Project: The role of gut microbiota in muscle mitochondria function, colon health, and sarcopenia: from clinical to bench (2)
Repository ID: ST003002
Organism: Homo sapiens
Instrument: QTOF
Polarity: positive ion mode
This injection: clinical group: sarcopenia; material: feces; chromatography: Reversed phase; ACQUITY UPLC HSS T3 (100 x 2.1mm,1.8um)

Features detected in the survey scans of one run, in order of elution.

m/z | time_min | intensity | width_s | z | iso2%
313.089 | 1.61 | 5.4e2 | 10 | - | -
290.139 | 1.61 | 4.0e2 | 4 | - | -
190.988 | 1.61 | 3.9e2 | 20 | - | -
259.939 | 1.61 | 3.9e2 | 14 | - | -
387.126 | 1.61 | 3.6e2 | 3 | - | -
141.066 | 1.61 | 3.2e2 | 2 | - | -
382.150 | 1.62 | 1.1e3 | 4 | - | -
102.969 | 1.62 | 1.0e3 | 70 | - | -
322.176 | 1.62 | 7.2e2 | 5 | - | -
145.008 | 1.62 | 7.1e2 | 70 | - | -
143.019 | 1.62 | 5.3e2 | 68 | - | -
158.937 | 1.62 | 4.6e2 | 63 | - | -
227.930 | 1.62 | 3.1e2 | 6 | - | -
149.107 | 1.62 | 2.8e2 | 3 | - | -
114.091 | 1.62 | 2.5e2 | 3 | - | -
289.939 | 1.62 | 5.6e2 | 25 | - | -
129.055 | 1.62 | 4.8e2 | 6 | - | -
128.070 | 1.62 | 4.6e2 | 4 | - | -
255.171 | 1.62 | 3.3e2 | 3 | - | -
199.105 | 1.62 | 2.6e2 | 2 | - | -
61.527 | 1.62 | 2.6e2 | 4 | - | -
312.144 | 1.63 | 6.0e2 | 7 | - | -
331.950 | 1.63 | 5.4e2 | 49 | - | -
212.091 | 1.63 | 4.3e2 | 16 | - | -
84.045 | 1.63 | 3.9e2 | 11 | - | -
297.149 | 1.63 | 3.5e2 | 5 | - | -
194.962 | 1.63 | 3.0e2 | 4 | - | -
168.064 | 1.63 | 2.6e2 | 4 | - | -
273.181 | 1.64 | 6.7e2 | 5 | - | -
150.092 | 1.64 | 4.7e2 | 7 | - | -
282.091 | 1.64 | 4.5e2 | 4 | - | -
100.944 | 1.64 | 4.1e2 | 59 | - | -
216.138 | 1.64 | 4.0e2 | 4 | - | -
243.084 | 1.64 | 4.0e2 | 4 | - | -
262.981 | 1.64 | 3.4e2 | 17 | - | -
159.971 | 1.64 | 3.4e2 | 9 | - | -
186.035 | 1.64 | 3.1e2 | 6 | - | -
107.967 | 1.65 | 3.0e2 | 10 | - | -
104.107 | 1.65 | 2.6e2 | 5 | - | -
174.964 | 1.66 | 7.9e2 | 59 | - | -
200.139 | 1.66 | 3.7e2 | 3 | - | -
254.139 | 1.66 | 3.3e2 | 4 | - | -
254.101 | 1.66 | 3.2e2 | 3 | - | -
187.107 | 1.66 | 2.8e2 | 3 | - | -
141.040 | 1.67 | 1.0e3 | 63 | - | -
171.966 | 1.67 | 9.1e2 | 61 | - | -
242.150 | 1.67 | 7.1e2 | 7 | - | -
229.118 | 1.67 | 4.5e2 | 14 | - | -
132.958 | 1.67 | 4.3e2 | 64 | - | -
151.087 | 1.67 | 3.7e2 | 3 | - | -
136.922 | 1.67 | 5.4e2 | 108 | - | -
69.994 | 1.68 | 6.3e2 | 26 | - | -
157.974 | 1.69 | 8.3e2 | 60 | - | -
131.930 | 1.69 | 7.5e2 | 27 | - | -
182.081 | 1.69 | 5.5e2 | 9 | - | -
157.133 | 1.69 | 4.2e2 | 3 | - | -
191.022 | 1.69 | 4.0e2 | 65 | - | -
189.992 | 1.70 | 3.7e2 | 14 | - | -
231.170 | 1.70 | 3.4e2 | 4 | - | -
304.904 | 1.70 | 3.1e2 | 6 | - | -
224.103 | 1.71 | 1.3e3 | 5 | - | -
206.093 | 1.71 | 9.2e2 | 4 | - | -
160.076 | 1.71 | 5.5e2 | 5 | - | -
111.984 | 1.71 | 3.9e2 | 51 | - | -
326.182 | 1.71 | 3.7e2 | 4 | - | -
159.033 | 1.71 | 3.4e2 | 8 | - | -
90.056 | 1.71 | 3.2e2 | 4 | - | -
172.097 | 1.71 | 3.0e2 | 3 | - | -
212.991 | 1.71 | 2.7e2 | 2 | - | -
170.996 | 1.72 | 9.4e2 | 5 | - | -
209.078 | 1.72 | 7.8e2 | 6 | - | -
119.035 | 1.72 | 5.5e2 | 3 | - | -
245.982 | 1.72 | 4.4e2 | 4 | - | -
152.986 | 1.72 | 4.4e2 | 4 | - | -
100.973 | 1.72 | 3.1e2 | 18 | - | -
133.106 | 1.72 | 2.9e2 | 3 | - | -
296.149 | 1.72 | 7.4e2 | 16 | - | -
118.032 | 1.72 | 7.3e2 | 4 | - | -
74.061 | 1.72 | 6.4e2 | 14 | - | -
142.954 | 1.72 | 4.1e2 | 43 | - | -
153.979 | 1.72 | 4.0e2 | 52 | - | -
69.516 | 1.72 | 3.7e2 | 4 | - | -
69.070 | 1.72 | 3.2e2 | 3 | - | -
452.175 | 1.73 | 8.8e2 | 4 | - | -
204.142 | 1.73 | 6.3e2 | 7 | - | -
241.117 | 1.73 | 5.7e2 | 6 | - | -
171.981 | 1.73 | 5.1e2 | 53 | - | -
217.038 | 1.73 | 4.1e2 | 8 | - | -
255.133 | 1.74 | 1.0e3 | 6 | - | -
255.170 | 1.74 | 7.2e2 | 5 | - | -
191.081 | 1.74 | 4.9e2 | 6 | - | -
237.122 | 1.74 | 3.9e2 | 17 | - | -
81.070 | 1.74 | 3.7e2 | 11 | - | -
70.958 | 1.75 | 8.7e2 | 59 | - | -
311.159 | 1.75 | 7.9e2 | 5 | - | -
112.953 | 1.75 | 6.6e2 | 31 | - | -
319.165 | 1.75 | 6.1e2 | 3 | - | -
457.131 | 1.75 | 6.1e2 | 5 | - | -
170.002 | 1.75 | 5.7e2 | 3 | - | -
137.062 | 1.75 | 5.0e2 | 7 | - | -
298.115 | 1.75 | 4.9e2 | 4 | - | -
238.144 | 1.75 | 3.8e2 | 3 | - | -
61.527 | 1.75 | 2.9e2 | 5 | - | -
170.081 | 1.76 | 9.1e2 | 6 | - | -
127.039 | 1.76 | 5.6e2 | 5 | - | -
101.060 | 1.76 | 4.5e2 | 4 | - | -
293.149 | 1.76 | 4.4e2 | 4 | - | -
255.084 | 1.76 | 4.2e2 | 2 | - | -
254.139 | 1.76 | 4.2e2 | 2 | - | -
215.990 | 1.76 | 4.1e2 | 13 | - | -
187.145 | 1.76 | 3.5e2 | 11 | - | -
162.055 | 1.76 | 2.6e2 | 3 | - | -
209.128 | 1.77 | 4.4e2 | 3 | - | -
330.100 | 1.77 | 4.3e2 | 3 | - | -
180.138 | 1.77 | 3.8e2 | 4 | - | -
241.069 | 1.77 | 3.4e2 | 3 | - | -
284.197 | 1.77 | 8.8e2 | 5 | - | -
195.113 | 1.77 | 5.1e2 | 8 | - | -
279.169 | 1.77 | 4.6e2 | 4 | - | -
324.144 | 1.78 | 1.0e3 | 5 | - | -
156.138 | 1.78 | 6.9e2 | 3 | - | -
247.165 | 1.78 | 6.6e2 | 4 | - | -
313.090 | 1.78 | 4.0e2 | 12 | - | -
289.010 | 1.79 | 4.7e2 | 3 | - | -
279.018 | 1.80 | 7.0e2 | 4 | - | -
280.027 | 1.80 | 6.9e2 | 4 | - | -
286.036 | 1.80 | 6.2e2 | 3 | - | -
324.228 | 1.80 | 6.0e2 | 4 | - | -
268.126 | 1.80 | 5.4e2 | 4 | - | -
361.022 | 1.80 | 3.4e2 | 3 | - | -
362.022 | 1.80 | 3.0e2 | 3 | - | -
210.050 | 1.81 | 1.2e3 | 4 | - | -
105.045 | 1.81 | 9.5e2 | 4 | - | -
248.076 | 1.81 | 7.8e2 | 3 | - | -
188.068 | 1.81 | 6.6e2 | 4 | - | -
390.653 | 1.81 | 4.0e2 | 7 | - | -
245.059 | 1.81 | 3.9e2 | 2 | - | -
105.070 | 1.81 | 3.8e2 | 2 | - | -
231.134 | 1.81 | 3.6e2 | 2 | - | -
643.240 | 1.81 | 3.5e2 | 3 | - | -
275.197 | 1.82 | 9.5e2 | 4 | - | -
780.295 | 1.82 | 7.9e2 | 4 | - | -
119.073 | 1.82 | 5.4e2 | 4 | - | -
295.129 | 1.82 | 5.2e2 | 5 | - | -
242.150 | 1.82 | 4.2e2 | 5 | - | -
290.171 | 1.82 | 4.1e2 | 3 | - | -
187.964 | 1.82 | 3.5e2 | 3 | - | -
118.066 | 1.82 | 3.0e2 | 2 | - | -
170.129 | 1.83 | 1.2e3 | 4 | - | -
199.106 | 1.84 | 4.5e2 | 3 | - | -
280.128 | 1.84 | 3.0e2 | 2 | - | -
282.147 | 1.84 | 2.8e2 | 3 | - | -
160.097 | 1.84 | 2.5e2 | 5 | - | -
211.106 | 1.85 | 9.6e2 | 5 | - | -
357.224 | 1.85 | 6.7e2 | 3 | - | -
217.155 | 1.85 | 5.4e2 | 5 | - | -
306.133 | 1.85 | 5.3e2 | 8 | - | -
475.141 | 1.85 | 4.9e2 | 4 | - | -
209.091 | 1.85 | 3.5e2 | 2 | - | -
171.114 | 1.85 | 3.0e2 | 4 | - | -
188.128 | 1.86 | 6.0e2 | 4 | - | -
254.102 | 1.86 | 5.7e2 | 4 | - | -
215.990 | 1.86 | 2.9e2 | 7 | - | -
127.956 | 1.86 | 2.8e2 | 4 | - | -
265.079 | 1.87 | 1.2e3 | 3 | - | -
263.097 | 1.87 | 6.7e2 | 4 | - | -
84.045 | 1.87 | 5.0e2 | 5 | - | -
250.107 | 1.87 | 4.9e2 | 3 | - | -
341.066 | 1.87 | 4.6e2 | 2 | - | -
189.992 | 1.87 | 3.4e2 | 5 | - | -
158.020 | 1.87 | 2.9e2 | 7 | - | -
309.181 | 1.87 | 7.6e2 | 4 | - | -
319.136 | 1.87 | 7.2e2 | 4 | - | -
164.997 | 1.87 | 6.7e2 | 3 | - | -
395.217 | 1.87 | 6.7e2 | 4 | - | -
81.034 | 1.87 | 5.4e2 | 5 | - | -
316.223 | 1.87 | 4.2e2 | 3 | - | -
115.952 | 1.87 | 3.9e2 | 26 | - | -
154.050 | 1.88 | 1.2e3 | 5 | - | -
285.095 | 1.88 | 7.6e2 | 3 | - | -
283.126 | 1.88 | 6.2e2 | 5 | - | -
318.166 | 1.88 | 4.5e2 | 3 | - | -
83.050 | 1.88 | 3.1e2 | 4 | - | -
181.086 | 1.88 | 2.7e2 | 7 | - | -
225.121 | 1.89 | 8.4e2 | 4 | - | -
400.146 | 1.89 | 6.2e2 | 2 | - | -
362.191 | 1.89 | 5.6e2 | 3 | - | -
409.196 | 1.89 | 4.7e2 | 3 | - | -
457.131 | 1.89 | 3.9e2 | 3 | - | -
122.023 | 1.89 | 3.6e2 | 4 | - | -
217.039 | 1.89 | 3.5e2 | 4 | - | -
393.172 | 1.89 | 3.3e2 | 11 | - | -
86.061 | 1.89 | 2.7e2 | 2 | - | -
245.104 | 1.89 | 2.7e2 | 3 | - | -
368.161 | 1.90 | 5.0e2 | 4 | - | -
137.046 | 1.90 | 3.3e2 | 3 | - | -
244.104 | 1.91 | 8.1e2 | 3 | - | -
387.125 | 1.91 | 7.0e2 | 8 | - | -
189.028 | 1.91 | 5.1e2 | 6 | - | -
149.034 | 1.91 | 2.8e2 | 3 | - | -
70.992 | 1.91 | 2.4e2 | 4 | - | -
249.127 | 1.92 | 1.1e3 | 4 | - | -
151.061 | 1.92 | 9.1e2 | 4 | - | -
204.992 | 1.92 | 6.0e2 | 6 | - | -
141.005 | 1.92 | 4.0e2 | 7 | - | -
308.171 | 1.92 | 3.2e2 | 3 | - | -
332.181 | 1.92 | 2.8e2 | 3 | - | -
247.111 | 1.92 | 8.8e2 | 17 | - | -
277.127 | 1.92 | 7.9e2 | 4 | - | -
255.143 | 1.92 | 6.7e2 | 2 | - | -
290.170 | 1.92 | 6.5e2 | 4 | - | -
265.013 | 1.92 | 5.6e2 | 5 | - | -
371.217 | 1.92 | 5.2e2 | 3 | - | -
266.108 | 1.92 | 3.7e2 | 3 | - | -
212.102 | 1.92 | 3.7e2 | 7 | - | -
239.091 | 1.92 | 3.4e2 | 4 | - | -
267.128 | 1.93 | 2.9e2 | 3 | - | -
195.112 | 1.94 | 4.0e2 | 4 | - | -
180.102 | 1.95 | 1.1e3 | 4 | - | -
269.112 | 1.95 | 6.8e2 | 5 | - | -
317.181 | 1.95 | 6.0e2 | 6 | - | -
200.034 | 1.95 | 5.5e2 | 4 | - | -
134.096 | 1.95 | 5.3e2 | 3 | - | -
107.967 | 1.95 | 3.5e2 | 7 | - | -
128.951 | 1.95 | 3.4e2 | 10 | - | -
304.186 | 1.95 | 2.9e2 | 6 | - | -
780.295 | 1.95 | 2.8e2 | 2 | - | -
187.976 | 1.96 | 5.9e2 | 3 | - | -
273.029 | 1.96 | 5.1e2 | 3 | - | -
82.065 | 1.96 | 4.3e2 | 3 | - | -
262.981 | 1.96 | 3.8e2 | 11 | - | -
78.023 | 1.96 | 3.4e2 | 12 | - | -
252.122 | 1.97 | 9.4e2 | 3 | - | -
112.991 | 1.97 | 8.8e2 | 4 | - | -
297.096 | 1.97 | 4.6e2 | 13 | - | -
173.011 | 1.97 | 3.5e2 | 3 | - | -
341.120 | 1.97 | 3.4e2 | 2 | - | -
221.092 | 1.97 | 3.2e2 | 5 | - | -
127.956 | 1.97 | 3.1e2 | 9 | - | -
246.017 | 1.97 | 2.8e2 | 3 | - | -
255.084 | 1.97 | 4.0e2 | 7 | - | -
161.011 | 1.97 | 3.9e2 | 8 | - | -
201.124 | 1.97 | 3.4e2 | 3 | - | -
390.653 | 1.98 | 6.6e2 | 6 | - | -
136.076 | 1.98 | 6.0e2 | 9 | - | -
332.148 | 1.98 | 4.5e2 | 4 | - | -
237.998 | 1.99 | 4.2e2 | 3 | - | -
341.207 | 1.99 | 3.9e2 | 3 | - | -
164.108 | 1.99 | 2.4e2 | 3 | - | -
68.994 | 2.00 | 5.6e2 | 75 | - | -
234.129 | 2.00 | 4.8e2 | 3 | - | -
142.123 | 2.01 | 7.1e2 | 3 | - | -
185.079 | 2.01 | 2.8e2 | 2 | - | -
269.100 | 2.02 | 8.8e2 | 4 | - | -
159.149 | 2.02 | 7.1e2 | 3 | - | -
69.070 | 2.02 | 4.1e2 | 5 | - | -
83.050 | 2.02 | 2.9e2 | 7 | - | -
170.996 | 2.02 | 6.0e2 | 4 | - | -
190.049 | 2.02 | 4.2e2 | 5 | - | -
84.045 | 2.02 | 3.5e2 | 3 | - | -
215.049 | 2.02 | 3.2e2 | 3 | - | -
80.025 | 2.02 | 2.9e2 | 6 | - | -
223.107 | 2.03 | 5.5e2 | 4 | - | -
142.087 | 2.03 | 3.6e2 | 4 | - | -
318.166 | 2.03 | 2.8e2 | 3 | - | -
73.011 | 2.04 | 8.4e2 | 4 | - | -
283.125 | 2.04 | 3.7e2 | 3 | - | -
273.191 | 2.05 | 8.4e2 | 4 | - | -
184.097 | 2.05 | 8.3e2 | 3 | - | -
332.181 | 2.05 | 8.0e2 | 4 | - | -
461.210 | 2.05 | 7.7e2 | 2 | - | -
196.097 | 2.05 | 7.6e2 | 7 | - | -
128.107 | 2.05 | 5.9e2 | 3 | - | -
235.107 | 2.05 | 3.4e2 | 2 | - | -
206.093 | 2.05 | 3.3e2 | 2 | - | -
333.051 | 2.05 | 2.7e2 | 2 | - | -
338.967 | 2.05 | 2.6e2 | 3 | - | -
90.056 | 2.06 | 9.4e2 | 3 | - | -
168.100 | 2.06 | 4.7e2 | 2 | - | -
129.537 | 2.06 | 4.1e2 | 2 | - | -
104.108 | 2.07 | 5.3e2 | 3 | - | -
391.206 | 2.07 | 4.3e2 | 2 | - | -
368.228 | 2.07 | 3.2e2 | 2 | - | -
299.171 | 2.07 | 5.1e2 | 4 | - | -
348.176 | 2.07 | 4.9e2 | 3 | - | -
212.139 | 2.07 | 3.6e2 | 2 | - | -
142.954 | 2.07 | 3.1e2 | 6 | - | -
228.159 | 2.07 | 2.7e2 | 3 | - | -
69.516 | 2.08 | 4.0e2 | 14 | - | -
249.123 | 2.08 | 3.1e2 | 2 | - | -
269.186 | 2.09 | 1.1e3 | 3 | - | -
179.070 | 2.09 | 2.9e2 | 4 | - | -
269.160 | 2.09 | 2.8e2 | 4 | - | -
387.125 | 2.10 | 8.9e2 | 3 | - | -
253.118 | 2.10 | 8.6e2 | 4 | - | -
473.106 | 2.10 | 7.6e2 | 4 | - | -
71.953 | 2.10 | 5.5e2 | 128 | - | -
319.131 | 2.10 | 5.4e2 | 5 | - | -
382.169 | 2.10 | 4.6e2 | 2 | - | -
295.165 | 2.11 | 9.6e2 | 4 | - | -
254.103 | 2.11 | 6.9e2 | 4 | - | -
409.146 | 2.11 | 6.6e2 | 5 | - | -
204.068 | 2.11 | 6.5e2 | 3 | - | -
417.138 | 2.11 | 3.5e2 | 8 | - | -
312.200 | 2.12 | 5.0e2 | 2 | - | -
251.100 | 2.12 | 3.9e2 | 3 | - | -
325.175 | 2.12 | 3.7e2 | 3 | - | -
288.191 | 2.12 | 3.4e2 | 2 | - | -
269.109 | 2.12 | 5.9e2 | 3 | - | -
259.939 | 2.12 | 3.0e2 | 17 | - | -
309.037 | 2.13 | 5.1e2 | 2 | - | -
290.170 | 2.13 | 3.3e2 | 3 | - | -
146.063 | 2.13 | 3.2e2 | 2 | - | -
311.073 | 2.14 | 7.3e2 | 3 | - | -
306.119 | 2.14 | 6.2e2 | 2 | - | -
375.186 | 2.14 | 4.4e2 | 7 | - | -
280.128 | 2.14 | 4.2e2 | 5 | - | -
225.074 | 2.14 | 3.6e2 | 2 | - | -
298.175 | 2.14 | 3.4e2 | 2 | - | -
183.102 | 2.14 | 3.2e2 | 7 | - | -
201.122 | 2.14 | 3.0e2 | 4 | - | -
127.956 | 2.14 | 2.9e2 | 3 | - | -
91.055 | 2.14 | 2.8e2 | 4 | - | -
395.217 | 2.15 | 6.8e2 | 3 | - | -
243.086 | 2.15 | 6.2e2 | 3 | - | -
253.070 | 2.15 | 5.4e2 | 3 | - | -
294.144 | 2.15 | 4.5e2 | 6 | - | -
313.121 | 2.15 | 3.3e2 | 3 | - | -
206.118 | 2.16 | 8.8e2 | 3 | - | -
85.029 | 2.16 | 4.2e2 | 5 | - | -
74.932 | 2.16 | 4.0e2 | 13 | - | -
225.122 | 2.16 | 3.9e2 | 4 | - | -
345.144 | 2.16 | 3.4e2 | 3 | - | -
217.038 | 2.17 | 4.1e2 | 5 | - | -
122.964 | 2.17 | 4.1e2 | 79 | - | -
114.092 | 2.17 | 3.3e2 | 8 | - | -
619.181 | 2.17 | 3.1e2 | 10 | - | -
236.092 | 2.17 | 8.0e2 | 3 | - | -
185.165 | 2.17 | 4.3e2 | 3 | - | -
269.119 | 2.17 | 4.1e2 | 3 | - | -
218.082 | 2.17 | 3.8e2 | 2 | - | -
126.999 | 2.17 | 3.4e2 | 13 | - | -
141.005 | 2.17 | 3.2e2 | 17 | - | -
238.071 | 2.18 | 8.6e2 | 6 | - | -
86.061 | 2.18 | 3.1e2 | 2 | - | -
78.023 | 2.18 | 2.9e2 | 2 | - | -
156.139 | 2.19 | 7.9e2 | 4 | - | -
331.197 | 2.19 | 4.6e2 | 5 | - | -
260.053 | 2.19 | 3.8e2 | 4 | - | -
272.937 | 2.19 | 3.7e2 | 49 | - | -
127.039 | 2.20 | 1.2e3 | 6 | - | -
118.086 | 2.20 | 7.2e2 | 6 | - | -
304.186 | 2.20 | 4.5e2 | 6 | - | -
97.065 | 2.20 | 4.3e2 | 17 | - | -
83.050 | 2.21 | 8.5e2 | 5 | - | -
219.086 | 2.21 | 8.5e2 | 7 | - | -
241.068 | 2.21 | 8.1e2 | 3 | - | -
199.096 | 2.21 | 5.3e2 | 42 | - | -
458.134 | 2.21 | 5.1e2 | 7 | - | -
289.155 | 2.21 | 4.0e2 | 3 | - | -
186.113 | 2.21 | 3.6e2 | 3 | - | -
387.126 | 2.21 | 8.3e2 | 3 | - | -
277.116 | 2.21 | 6.9e2 | 4 | - | -
459.145 | 2.21 | 6.0e2 | 12 | - | -
103.040 | 2.21 | 6.0e2 | 2 | - | -
181.085 | 2.21 | 4.5e2 | 14 | - | -
113.060 | 2.21 | 3.6e2 | 13 | - | -
101.008 | 2.21 | 3.2e2 | 7 | - | -
185.080 | 2.21 | 3.1e2 | 2 | - | -
203.139 | 2.21 | 2.9e2 | 3 | - | -
175.123 | 2.22 | 8.9e2 | 3 | - | -
194.038 | 2.22 | 7.5e2 | 5 | - | -
254.150 | 2.22 | 6.5e2 | 3 | - | -
148.112 | 2.22 | 5.9e2 | 2 | - | -
165.054 | 2.22 | 3.9e2 | 15 | - | -
220.118 | 2.22 | 3.6e2 | 3 | - | -
223.094 | 2.23 | 4.8e2 | 36 | - | -
219.112 | 2.23 | 4.2e2 | 2 | - | -
274.177 | 2.23 | 3.9e2 | 6 | - | -
302.208 | 2.23 | 3.7e2 | 3 | - | -
200.022 | 2.23 | 3.4e2 | 19 | - | -
179.070 | 2.23 | 2.7e2 | 3 | - | -
222.086 | 2.24 | 1.2e3 | 4 | - | -
267.134 | 2.24 | 1.2e3 | 4 | - | -
409.146 | 2.24 | 1.1e3 | 4 | - | -
225.123 | 2.24 | 9.6e2 | 3 | - | -
251.137 | 2.24 | 9.5e2 | 14 | - | -
295.166 | 2.24 | 7.7e2 | 4 | - | -
343.222 | 2.24 | 5.1e2 | 2 | - | -
385.110 | 2.24 | 4.0e2 | 2 | - | -
273.217 | 2.24 | 3.3e2 | 2 | - | -
346.197 | 2.25 | 8.6e2 | 3 | - | -
288.191 | 2.25 | 6.5e2 | 3 | - | -
311.074 | 2.25 | 4.5e2 | 2 | - | -
376.170 | 2.25 | 3.1e2 | 3 | - | -
126.091 | 2.26 | 1.3e3 | 3 | - | -
207.111 | 2.26 | 1.0e3 | 3 | - | -
299.123 | 2.26 | 5.7e2 | 3 | - | -
230.043 | 2.26 | 5.3e2 | 3 | - | -
143.117 | 2.26 | 4.3e2 | 2 | - | -
